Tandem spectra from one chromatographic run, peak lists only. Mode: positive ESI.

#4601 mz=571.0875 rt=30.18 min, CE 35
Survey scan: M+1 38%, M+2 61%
[286.1065, 10]; [287.1396, 37]; [363.1215, 11]; [391.1783, 15]; [393.1133, 278]; [394.0848, 45]; [417.2336, 10]; [419.0709, 999]; [420.1193, 216]; [435.1721, 60]; [436.1538, 11]; [437.1046, 12]; [445.0914, 51]; [446.1733, 14]; [511.2539, 12]; [515.1911, 14]; [529.1324, 49]; [530.1389, 12]; [543.1907, 35]; [553.0427, 29]

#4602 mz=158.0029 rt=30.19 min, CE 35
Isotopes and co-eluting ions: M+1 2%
[107.0188, 275]; [114.0318, 12]; [116.9827, 999]

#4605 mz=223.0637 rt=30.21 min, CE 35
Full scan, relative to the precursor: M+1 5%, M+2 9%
[205.2077, 19]; [207.0368, 999]; [209.0352, 86]

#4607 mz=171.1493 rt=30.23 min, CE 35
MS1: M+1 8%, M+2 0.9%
[89.1055, 999]; [113.1198, 11]; [149.8759, 14]; [153.1754, 50]

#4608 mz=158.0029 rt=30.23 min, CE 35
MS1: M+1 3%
[107.0188, 245]; [117.0205, 999]

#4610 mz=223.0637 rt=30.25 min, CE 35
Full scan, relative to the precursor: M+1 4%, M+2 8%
[165.1208, 10]; [182.9967, 59]; [193.2277, 10]; [195.0271, 12]; [205.1022, 28]; [207.0565, 999]; [208.0411, 208]; [209.0165, 99]; [210.1027, 22]

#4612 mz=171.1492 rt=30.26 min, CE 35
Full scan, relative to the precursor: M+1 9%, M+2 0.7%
[89.1262, 999]; [125.1045, 13]; [129.9701, 33]; [153.1282, 49]

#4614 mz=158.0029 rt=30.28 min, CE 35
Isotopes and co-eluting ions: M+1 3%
[107.0480, 262]; [116.9911, 999]

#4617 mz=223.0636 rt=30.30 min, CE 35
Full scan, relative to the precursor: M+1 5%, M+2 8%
[207.0902, 999]; [208.9850, 89]

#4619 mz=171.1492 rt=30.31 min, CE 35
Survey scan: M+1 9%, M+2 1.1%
[72.1050, 999]; [73.0912, 37]; [97.0347, 12]; [111.1145, 23]; [113.0402, 18]; [127.0479, 44]; [131.1045, 11]; [135.0794, 63]; [148.1643, 34]; [153.1255, 482]; [156.1513, 17]; [157.1055, 16]

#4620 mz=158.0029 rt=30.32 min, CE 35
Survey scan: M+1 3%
[107.0016, 229]; [114.1051, 11]; [117.0281, 999]

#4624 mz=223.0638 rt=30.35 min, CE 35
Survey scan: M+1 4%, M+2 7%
[205.1572, 15]; [207.0612, 999]; [209.1339, 92]

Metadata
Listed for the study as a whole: Physcomitrium patens, blank sample
Instrument: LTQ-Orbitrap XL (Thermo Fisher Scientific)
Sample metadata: strain: Gransden; treatment: 18O treatment; organism: Physcomitrium patens; tissue: gametophore
Project: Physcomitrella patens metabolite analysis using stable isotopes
